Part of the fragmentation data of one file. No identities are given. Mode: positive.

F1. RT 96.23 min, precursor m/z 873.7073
873.695; 100 / 184.072; 47 / 838.686; 42 / 259.206; 24 / 107.085; 23 / 619.468; 20 / 603.455; 14 / 558.458; 13 / 367.249; 13 / 547.474; 12 / 61.084; 12 / 597.482; 11 / 261.218; 11 / 821.660; 10 / 601.451; 10 / 617.461; 9 / 328.266; 9 / 796.011; 9 / 599.489; 9 / 226.948; 9 / 575.427; 9 / 283.190; 8

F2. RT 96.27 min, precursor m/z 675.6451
675.646; 100 / 184.075; 12 / 307.187; 6 / 262.251; 5 / 391.099; 4 / 174.919; 4 / 345.231; 3 / 602.192; 3 / 573.342; 2 / 473.420; 2 / 279.998; 1 / 596.719; 1 / 658.638; 1 / 233.112; 1 / 531.755; 1 / 282.268; 1 / 293.303; 1

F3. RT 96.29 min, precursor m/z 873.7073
873.695; 100 / 184.074; 25 / 603.464; 24 / 838.699; 20 / 559.437; 14 / 185.076; 13 / 576.455; 12 / 186.076; 10 / 839.689; 10 / 686.604; 10 / 211.095; 10 / 71.074; 9 / 517.394; 9 / 259.206; 9 / 597.485; 9 / 288.922; 9 / 746.464; 9 / 573.498; 8 / 277.211; 8 / 187.072; 8 / 275.199; 8 / 411.356; 7

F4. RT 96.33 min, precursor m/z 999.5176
931.526; 100 / 999.514; 59 / 286.989; 16 / 932.530; 14 / 525.187; 9 / 114.063; 7 / 717.498; 5 / 308.976; 5 / 600.052; 4 / 653.518; 4 / 86.095; 4 / 323.012; 4 / 980.775; 4 / 637.482; 4 / 667.547; 4 / 939.646; 4 / 933.102; 3 / 619.274; 3 / 585.446; 2 / 616.477; 2 / 850.673; 2 / 895.625; 2

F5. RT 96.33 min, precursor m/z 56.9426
42.034; 100

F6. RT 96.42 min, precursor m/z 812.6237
184.073; 100 / 812.632; 52 / 524.461; 6 / 794.645; 6 / 339.284; 6 / 522.463; 5 / 186.076; 5 / 578.525; 5 / 795.671; 4 / 314.273; 4 / 206.018; 4 / 185.073; 4 / 364.252; 4 / 99.076; 4 / 629.530; 4 / 487.950; 3 / 184.180; 3 / 415.132; 3 / 497.439; 3 / 781.551; 3 / 579.529; 3 / 549.498; 3

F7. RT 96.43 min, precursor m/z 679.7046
634.646; 100 / 266.279; 44 / 661.668; 35 / 616.636; 30 / 635.648; 27 / 605.474; 15 / 184.071; 13 / 527.642; 10 / 370.356; 8 / 330.904; 7 / 368.392; 6 / 679.708; 6 / 551.930; 6 / 661.600; 5 / 639.427; 4 / 312.323; 3 / 587.145; 3 / 284.292; 3 / 634.555; 3 / 565.732; 3 / 566.930; 3 / 662.662; 3

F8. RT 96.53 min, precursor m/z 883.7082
849.698; 100 / 259.204; 44 / 595.466; 39 / 848.683; 37 / 184.073; 30 / 573.484; 27 / 547.469; 24 / 521.450; 23 / 133.100; 21 / 217.192; 20 / 522.458; 18 / 313.270; 18 / 285.219; 15 / 621.485; 15 / 141.126; 13 / 591.499; 12 / 257.189; 11 / 208.114; 11 / 710.472; 11 / 593.457; 11 / 337.229; 11 / 601.518; 11

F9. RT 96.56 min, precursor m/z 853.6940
853.689; 100 / 184.073; 20 / 523.478; 6 / 82.063; 5 / 317.246; 4 / 727.473; 4 / 163.110; 4 / 579.445; 4 / 236.209; 4 / 628.472; 4 / 104.106; 4 / 754.597; 3 / 46.066; 3 / 279.224; 3 / 794.599; 3 / 206.017; 3 / 606.474; 3 / 123.114; 3 / 523.355; 2 / 310.933; 2 / 571.438; 2 / 702.382; 2

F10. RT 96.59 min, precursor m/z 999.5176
931.529; 100 / 999.512; 75 / 932.523; 17 / 286.984; 13 / 88.113; 13 / 603.514; 9 / 308.968; 9 / 932.998; 5 / 624.510; 5 / 394.295; 4 / 323.193; 4 / 933.048; 3 / 689.915; 3 / 967.477; 3 / 667.516; 3 / 951.462; 3 / 287.992; 2 / 623.501; 2 / 921.672; 2 / 164.929; 2 / 127.111; 2 / 593.223; 2

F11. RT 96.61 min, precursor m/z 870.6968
870.688; 100 / 184.071; 77 / 60.080; 13 / 811.607; 10 / 687.633; 10 / 510.443; 9 / 413.337; 8 / 535.412; 8 / 561.482; 7 / 194.188; 7 / 268.044; 7 / 334.237; 7 / 575.500; 7 / 87.040; 6 / 119.082; 6 / 601.507; 6 / 465.399; 6 / 730.705; 5 / 560.436; 5 / 612.457; 5 / 606.527; 5 / 586.421; 5

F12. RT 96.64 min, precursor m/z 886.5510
851.711; 100 / 886.549; 73 / 627.532; 50 / 283.018; 43 / 261.220; 31 / 597.487; 25 / 573.486; 16 / 341.303; 13 / 571.470; 12 / 852.714; 11 / 259.204; 7 / 46.066; 6 / 626.515; 5 / 243.210; 5 / 284.021; 4 / 833.693; 4 / 149.131; 4 / 604.532; 4 / 263.233; 3 / 317.246; 3 / 343.260; 3 / 569.454; 3

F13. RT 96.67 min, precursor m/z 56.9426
55.935; 100 / 56.942; 26 / 57.052; 14 / 56.051; 3 / 56.140; 2 / 55.969; 1

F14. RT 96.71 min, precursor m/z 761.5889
184.073; 100 / 761.585; 85 / 185.078; 12 / 505.327; 11 / 263.196; 10 / 627.527; 9 / 90.977; 9 / 124.998; 8 / 703.398; 5 / 369.344; 5 / 46.065; 5 / 377.268; 5 / 370.356; 4 / 217.114; 4 / 333.197; 3 / 469.288; 2 / 728.461; 2 / 676.003; 2

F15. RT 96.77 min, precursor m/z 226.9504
90.977; 100 / 95.088; 28 / 49.940; 22 / 166.855; 20 / 120.082; 20 / 167.012; 9 / 139.867; 5 / 55.055; 3

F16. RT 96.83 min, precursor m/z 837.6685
837.659; 100 / 802.693; 12 / 577.511; 11 / 778.609; 6 / 257.208; 6 / 75.101; 5 / 245.226; 5 / 184.073; 4 / 549.495; 4 / 46.067; 4 / 583.427; 4 / 753.472; 4 / 557.416; 3 / 547.461; 3 / 780.547; 3 / 767.616; 3 / 603.539; 3 / 602.524; 3 / 59.050; 3 / 578.528; 3 / 569.448; 3 / 142.944; 2

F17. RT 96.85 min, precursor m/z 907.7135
907.704; 100 / 184.073; 17 / 547.472; 8 / 873.695; 7 / 286.989; 6 / 283.015; 5 / 533.411; 4 / 890.678; 3 / 630.539; 3 / 573.478; 3 / 628.539; 3 / 309.224; 3 / 577.513; 3 / 629.542; 3 / 611.469; 2 / 840.004; 2 / 239.232; 2 / 869.478; 2 / 123.115; 2 / 545.454; 2 / 93.069; 2 / 363.284; 2

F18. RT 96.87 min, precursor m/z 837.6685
837.663; 100 / 184.072; 18 / 197.130; 7 / 522.457; 6 / 525.478; 5 / 120.963; 5 / 753.476; 5 / 654.617; 5 / 44.050; 5 / 603.519; 4 / 135.118; 4 / 521.452; 4 / 241.190; 4 / 615.486; 3 / 391.279; 3 / 577.529; 3 / 94.072; 3 / 561.496; 3 / 655.477; 3 / 581.409; 3 / 802.703; 3 / 206.017; 3

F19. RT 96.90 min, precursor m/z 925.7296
629.475; 100 / 925.717; 74 / 599.499; 58 / 627.458; 40 / 631.488; 14 / 163.146; 11 / 74.098; 11 / 655.485; 9 / 549.481; 8 / 809.627; 8 / 131.083; 7 / 121.098; 7 / 600.511; 7 / 226.950; 7 / 241.190; 7 / 596.485; 7 / 491.398; 7 / 233.156; 6 / 875.723; 6 / 891.715; 6 / 487.370; 6 / 43.055; 6

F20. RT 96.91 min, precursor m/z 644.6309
644.629; 100 / 226.951; 14 / 395.201; 9 / 543.938; 8 / 46.065; 7 / 254.201; 6 / 381.350; 6 / 364.301; 3 / 269.224; 3 / 304.886; 2 / 547.476; 2 / 590.191; 2 / 246.136; 2 / 626.487; 2 / 83.084; 1 / 340.871; 1 / 369.947; 1

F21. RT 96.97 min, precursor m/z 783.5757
184.073; 100 / 783.568; 72 / 538.452; 14 / 185.077; 9 / 86.096; 9 / 468.411; 5 / 186.074; 5 / 226.954; 5 / 90.052; 5 / 510.425; 5 / 537.454; 5 / 141.090; 4 / 309.255; 4 / 146.983; 4 / 715.568; 4 / 546.948; 3 / 627.532; 3 / 462.359; 3 / 566.490; 3 / 509.416; 3 / 600.483; 3 / 580.926; 3

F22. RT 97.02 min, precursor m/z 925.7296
925.717; 100 / 629.477; 34 / 627.459; 25 / 631.492; 17 / 599.493; 15 / 600.497; 12 / 243.207; 12 / 293.206; 9 / 121.101; 9 / 595.447; 9 / 598.485; 9 / 778.583; 8 / 890.700; 8 / 161.128; 8 / 907.510; 7 / 602.516; 7 / 891.706; 7 / 275.193; 6 / 322.229; 6 / 343.190; 6 / 253.140; 6 / 628.451; 6

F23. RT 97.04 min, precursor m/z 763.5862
763.581; 100 / 46.065; 12 / 297.249; 6 / 100.111; 6 / 552.316; 6 / 186.071; 6 / 620.474; 5 / 483.339; 4 / 732.210; 4 / 350.904; 4 / 155.087; 3 / 653.476; 3 / 369.352; 3 / 303.226; 3 / 485.349; 2 / 395.172; 2 / 507.260; 2 / 507.495; 2 / 487.254; 2 / 95.084; 2 / 74.095; 2 / 695.460; 1

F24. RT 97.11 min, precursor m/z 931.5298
931.528; 100 / 896.742; 23 / 286.988; 15 / 602.521; 11 / 616.501; 9 / 614.484; 9 / 493.388; 8 / 613.483; 5 / 878.733; 5 / 277.217; 5 / 601.518; 4 / 494.392; 4 / 491.368; 4 / 533.415; 3 / 532.412; 3 / 615.501; 3 / 796.651; 3 / 596.472; 2 / 492.377; 2 / 895.733; 2 / 531.403; 2 / 795.640; 2

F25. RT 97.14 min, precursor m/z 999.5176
931.525; 100 / 999.512; 96 / 932.531; 14 / 101.114; 12 / 286.986; 11 / 326.002; 11 / 856.020; 8 / 130.160; 8 / 60.055; 5 / 88.110; 5 / 953.498; 4 / 931.742; 4 / 967.767; 4 / 691.557; 4 / 268.972; 4 / 515.374; 3 / 325.002; 3 / 100.110; 3 / 801.388; 3 / 888.624; 3 / 335.255; 2 / 930.712; 2

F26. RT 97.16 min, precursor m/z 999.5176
931.525; 100 / 999.514; 88 / 286.988; 19 / 932.524; 14 / 86.095; 12 / 157.132; 12 / 954.458; 6 / 613.215; 5 / 961.723; 5 / 621.477; 5 / 931.447; 4 / 953.656; 4 / 945.745; 4 / 667.523; 4 / 728.426; 4 / 402.969; 4 / 964.764; 4 / 853.568; 4 / 354.965; 3 / 308.965; 3 / 882.994; 3 / 872.652; 3

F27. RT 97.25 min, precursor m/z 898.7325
863.709; 100 / 599.490; 60 / 259.202; 58 / 227.956; 56 / 593.445; 48 / 595.461; 43 / 109.101; 43 / 603.527; 42 / 185.079; 41 / 605.520; 37 / 549.483; 37 / 866.693; 36 / 139.073; 33 / 325.002; 33 / 302.096; 31 / 269.154; 31 / 386.274; 30 / 391.317; 27 / 619.462; 25 / 229.157; 24 / 589.453; 23 / 559.465; 23

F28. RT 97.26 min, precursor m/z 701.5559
701.547; 100 / 369.348; 10 / 333.203; 9 / 184.071; 8 / 660.288; 7 / 161.129; 6 / 111.117; 5 / 333.154; 5 / 287.243; 5 / 273.259; 4 / 401.311; 4 / 83.083; 3 / 397.365; 3 / 229.195; 3 / 149.069; 3 / 371.036; 3 / 55.055; 3 / 345.200; 3 / 520.923; 3 / 259.240; 3 / 272.123; 3 / 669.550; 2

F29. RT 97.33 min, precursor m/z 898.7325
863.713; 100 / 864.710; 61 / 830.630; 58 / 285.220; 58 / 321.223; 56 / 261.219; 51 / 324.997; 44 / 830.558; 44 / 547.446; 43 / 153.128; 43 / 282.189; 42 / 765.613; 41 / 57.072; 40 / 595.463; 36 / 587.493; 35 / 187.144; 33 / 311.253; 33 / 849.692; 33 / 317.205; 32 / 380.285; 30 / 259.196; 28 / 751.571; 28

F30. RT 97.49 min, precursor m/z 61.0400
44.014; 100 / 44.050; 42

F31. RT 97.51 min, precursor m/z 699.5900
699.589; 100 / 370.352; 25 / 369.346; 11 / 202.167; 10 / 120.089; 9 / 147.116; 7 / 661.805; 6 / 121.099; 6 / 97.096; 5 / 398.143; 4 / 234.225; 3 / 268.266; 3 / 174.106; 3 / 46.064; 3 / 359.250; 2 / 189.164; 2 / 190.159; 2 / 319.169; 2 / 662.378; 1 / 565.516; 1 / 59.050; 1 / 217.195; 1

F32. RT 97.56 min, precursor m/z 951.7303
951.719; 100 / 575.501; 14 / 668.166; 13 / 279.203; 13 / 917.717; 12 / 163.144; 11 / 46.065; 11 / 368.239; 11 / 187.147; 10 / 262.038; 10 / 821.612; 10 / 601.521; 10 / 652.481; 9 / 119.074; 9 / 171.106; 9 / 916.714; 9 / 197.127; 9 / 125.095; 8 / 599.505; 8 / 624.508; 8 / 625.514; 8 / 873.686; 8

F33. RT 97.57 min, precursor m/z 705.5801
705.573; 100 / 369.350; 23 / 184.072; 12 / 188.098; 12 / 207.209; 10 / 370.354; 9 / 91.055; 9 / 181.080; 8 / 177.089; 8 / 125.130; 7 / 179.176; 7 / 385.349; 7 / 423.348; 6 / 509.338; 5 / 659.527; 5 / 336.215; 5 / 133.095; 4 / 233.223; 3 / 162.131; 3 / 339.332; 3 / 301.284; 3 / 337.227; 3

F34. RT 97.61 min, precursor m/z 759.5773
184.072; 100 / 759.571; 30 / 185.074; 8 / 429.364; 4 / 741.730; 2

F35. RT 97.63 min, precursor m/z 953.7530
576.504; 100 / 60.082; 98 / 273.216; 70 / 71.084; 67 / 575.501; 66 / 919.726; 65 / 577.513; 61 / 148.048; 59 / 155.084; 58 / 88.111; 53 / 671.470; 50 / 253.135; 49 / 601.514; 49 / 197.093; 49 / 630.477; 47 / 624.499; 40 / 476.340; 39 / 324.991; 39 / 463.331; 39 / 602.524; 36 / 135.083; 35 / 931.518; 35

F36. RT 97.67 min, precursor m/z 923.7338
923.726; 100 / 184.072; 9 / 888.711; 9 / 265.253; 8 / 86.095; 7 / 269.147; 6 / 207.919; 6 / 549.478; 5 / 120.964; 5 / 123.115; 5 / 243.170; 5 / 587.495; 5 / 68.056; 5 / 349.237; 4 / 128.105; 4 / 310.221; 4 / 285.215; 4 / 60.080; 4 / 640.264; 4 / 119.083; 4 / 603.531; 4 / 610.480; 4

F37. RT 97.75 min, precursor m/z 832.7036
521.452; 100 / 277.216; 93 / 615.490; 84 / 533.421; 76 / 815.670; 53 / 561.451; 33 / 411.338; 23 / 522.451; 22 / 184.069; 20 / 237.139; 18 / 589.484; 16 / 587.468; 16 / 649.509; 13 / 283.015; 13 / 221.149; 12 / 616.503; 12 / 351.247; 11 / 686.820; 11 / 588.467; 11 / 189.121; 11 / 537.450; 11 / 534.424; 10

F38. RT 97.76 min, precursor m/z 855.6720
184.072; 100 / 855.667; 93 / 571.391; 6 / 86.098; 6 / 578.491; 5 / 333.200; 5 / 846.518; 4 / 672.512; 4 / 503.312; 4 / 576.530; 4 / 627.533; 4 / 810.463; 3 / 305.167; 3 / 594.468; 3 / 763.019; 3 / 780.403; 3 / 797.725; 3 / 82.036; 2 / 361.164; 2 / 610.498; 2 / 575.493; 2 / 628.470; 2

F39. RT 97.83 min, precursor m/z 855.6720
184.073; 100 / 855.670; 54 / 199.149; 5 / 846.969; 5 / 231.159; 5 / 93.069; 3 / 281.140; 2 / 572.469; 2 / 627.458; 2 / 86.096; 2

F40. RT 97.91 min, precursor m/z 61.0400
44.014; 100

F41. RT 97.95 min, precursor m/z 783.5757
184.072; 100 / 783.570; 55 / 489.390; 15 / 369.153; 9 / 82.072; 8 / 724.494; 7 / 414.809; 6 / 724.545; 6 / 585.582; 4 / 86.098; 4 / 215.178; 4 / 154.996; 4 / 104.108; 4 / 350.257; 4 / 185.079; 3 / 736.547; 3 / 623.508; 3 / 600.496; 3 / 81.069; 3 / 95.083; 3 / 87.099; 3 / 261.221; 2

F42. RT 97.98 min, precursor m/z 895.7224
895.713; 100 / 100.111; 12 / 601.525; 12 / 878.716; 10 / 598.478; 7 / 270.228; 7 / 197.077; 6 / 600.505; 6 / 567.513; 6 / 879.717; 6 / 877.721; 5 / 720.230; 5 / 537.499; 5 / 165.088; 5 / 343.258; 5 / 226.949; 4 / 511.165; 4 / 879.683; 4 / 146.979; 4 / 247.206; 4 / 623.793; 4 / 385.274; 4

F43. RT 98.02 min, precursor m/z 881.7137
184.072; 100 / 552.499; 25 / 604.537; 19 / 508.401; 16 / 589.481; 15 / 551.502; 14 / 145.099; 14 / 87.099; 11 / 611.473; 11 / 590.481; 11 / 587.469; 9 / 277.213; 8 / 865.684; 8 / 283.016; 8 / 741.669; 8 / 507.401; 7 / 185.078; 7 / 259.168; 6 / 625.272; 6 / 285.239; 5 / 828.729; 5 / 382.345; 5

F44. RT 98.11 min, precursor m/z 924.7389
924.726; 100 / 599.506; 41 / 573.485; 30 / 551.506; 21 / 637.428; 21 / 603.522; 21 / 339.231; 20 / 563.488; 16 / 669.479; 16 / 299.177; 15 / 177.160; 15 / 285.220; 15 / 265.213; 14 / 629.467; 14 / 207.134; 14 / 406.107; 14 / 575.505; 14 / 597.496; 13 / 609.453; 13 / 860.643; 12 / 343.193; 12 / 643.473; 12

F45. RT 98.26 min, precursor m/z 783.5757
184.072; 100 / 599.494; 13 / 712.421; 9 / 83.087; 7 / 724.320; 7 / 86.097; 6 / 81.071; 6 / 600.510; 6 / 95.084; 6 / 527.378; 5 / 467.393; 5 / 492.415; 5 / 597.494; 5 / 369.159; 5 / 289.174; 5 / 601.528; 4 / 721.555; 4 / 86.061; 3 / 489.395; 3 / 517.405; 3 / 90.975; 3 / 766.632; 3

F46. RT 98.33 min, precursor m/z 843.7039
843.702; 100 / 184.070; 17 / 81.069; 14 / 589.478; 13 / 543.408; 10 / 579.512; 10 / 71.087; 9 / 714.462; 9 / 253.161; 8 / 278.220; 7 / 616.500; 7 / 780.702; 5 / 189.126; 5 / 798.492; 5 / 547.475; 5 / 581.446; 4 / 785.543; 4 / 784.523; 4 / 596.478; 4 / 690.571; 4 / 578.516; 4 / 323.256; 4

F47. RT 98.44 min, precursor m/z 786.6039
184.073; 100 / 786.600; 56 / 100.112; 54 / 369.353; 6 / 60.081; 3 / 473.830; 3 / 125.001; 2

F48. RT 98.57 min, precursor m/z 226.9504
90.977; 100 / 167.017; 28 / 98.096; 21 / 171.852; 20 / 199.069; 19 / 75.046; 18 / 55.056; 17 / 59.050; 14 / 197.023; 14 / 184.068; 9 / 91.055; 4 / 168.864; 4 / 194.022; 3

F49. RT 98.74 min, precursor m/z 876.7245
595.471; 100 / 259.204; 77 / 841.733; 58 / 859.712; 53 / 601.521; 50 / 597.493; 38 / 549.483; 33 / 119.086; 30 / 261.220; 29 / 841.696; 29 / 505.424; 24 / 315.229; 23 / 550.494; 20 / 175.150; 20 / 577.457; 19 / 765.609; 19 / 480.402; 18 / 189.158; 17 / 57.032; 17 / 285.219; 16 / 808.586; 15 / 95.084; 15

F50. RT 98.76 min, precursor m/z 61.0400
44.014; 100 / 44.039; 3

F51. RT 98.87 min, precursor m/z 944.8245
74.097; 100 / 60.080; 4 / 46.067; 3 / 637.230; 3 / 602.517; 3 / 909.752; 2 / 615.524; 2 / 361.179; 2 / 74.072; 2

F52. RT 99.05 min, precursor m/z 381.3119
381.314; 100 / 69.069; 21 / 90.976; 14 / 227.142; 11 / 83.084; 11 / 349.933; 9 / 255.169; 9 / 119.084; 9 / 201.121; 8 / 363.281; 8 / 295.801; 6 / 255.208; 6 / 131.083; 6 / 176.918; 5 / 311.240; 4 / 79.055; 3 / 293.226; 3 / 184.881; 3 / 235.813; 3 / 81.068; 3 / 173.090; 3 / 194.987; 1

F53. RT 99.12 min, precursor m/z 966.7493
46.066; 100 / 100.111; 14 / 932.538; 13 / 71.061; 12 / 920.657; 12 / 307.201; 10 / 64.977; 10 / 647.492; 8 / 898.487; 8 / 682.200; 7 / 624.508; 6 / 622.490; 5 / 595.458; 5 / 286.998; 5 / 898.974; 5 / 644.439; 5 / 601.508; 4 / 615.499; 4 / 287.232; 4 / 384.164; 4 / 931.773; 4 / 898.750; 4

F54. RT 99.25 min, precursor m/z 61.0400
44.013; 100 / 44.050; 26 / 43.019; 19 / 43.028; 12

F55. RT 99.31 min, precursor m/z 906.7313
906.721; 100 / 629.548; 65 / 46.067; 25 / 577.518; 14 / 630.553; 8 / 430.069; 7 / 651.463; 6 / 105.070; 6 / 163.152; 6 / 647.492; 6 / 341.246; 6 / 628.533; 5 / 184.072; 5 / 333.200; 5 / 871.716; 5 / 633.497; 5 / 627.453; 5 / 615.498; 5 / 287.977; 5 / 286.990; 5 / 301.213; 4 / 578.510; 4

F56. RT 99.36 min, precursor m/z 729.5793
729.575; 100 / 184.074; 12 / 361.232; 10 / 165.089; 8 / 388.888; 5 / 627.369; 5 / 161.130; 5 / 369.345; 3 / 551.499; 3 / 209.185; 3 / 657.476; 3 / 611.462; 2 / 688.004; 2 / 655.445; 2 / 380.991; 2 / 629.925; 2 / 604.539; 2 / 426.186; 2 / 565.149; 1 / 367.313; 1 / 724.882; 1 / 660.286; 1

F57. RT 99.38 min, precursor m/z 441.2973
441.295; 100 / 315.151; 28 / 202.162; 16 / 367.801; 15 / 64.978; 11 / 277.804; 9 / 90.972; 8 / 279.826; 6 / 185.955; 6 / 323.267; 6 / 239.210; 4 / 171.004; 4 / 372.870; 4 / 318.791; 3 / 411.188; 3 / 273.316; 2 / 364.795; 2 / 321.796; 2 / 202.218; 1

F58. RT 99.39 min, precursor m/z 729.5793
729.578; 100 / 184.071; 29 / 306.270; 8 / 361.224; 6 / 308.266; 6 / 659.795; 6 / 369.348; 5 / 685.434; 5 / 712.657; 3 / 517.382; 3 / 370.346; 3 / 698.670; 3 / 308.893; 2 / 600.782; 2 / 418.164; 2 / 405.364; 2 / 220.224; 2 / 697.403; 2 / 46.066; 1 / 404.900; 1 / 496.330; 1 / 698.699; 1

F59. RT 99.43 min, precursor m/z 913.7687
879.742; 100 / 576.504; 35 / 878.730; 30 / 597.486; 28 / 575.503; 22 / 261.220; 16 / 599.503; 10 / 601.518; 8 / 596.475; 7 / 602.516; 5 / 622.488; 5 / 259.205; 4 / 598.487; 4 / 285.222; 4 / 243.209; 4 / 861.727; 4 / 286.221; 3 / 653.546; 3 / 175.146; 3 / 550.492; 3 / 577.510; 3 / 46.066; 3

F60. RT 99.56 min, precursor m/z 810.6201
184.073; 100 / 491.406; 29 / 627.534; 28 / 495.442; 22 / 565.481; 21 / 593.516; 19 / 86.059; 17 / 628.535; 16 / 489.388; 14 / 537.449; 14 / 81.072; 12 / 121.101; 11 / 513.389; 8 / 123.077; 8 / 87.062; 8 / 621.485; 7 / 247.165; 7 / 792.578; 6 / 516.415; 6 / 793.627; 6 / 549.489; 6 / 177.125; 5

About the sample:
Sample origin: Homo sapiens
Mass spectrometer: 6545 Q-TOF LC/MS
Data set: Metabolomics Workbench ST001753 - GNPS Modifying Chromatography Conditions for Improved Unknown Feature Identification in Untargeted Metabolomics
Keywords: GNPS
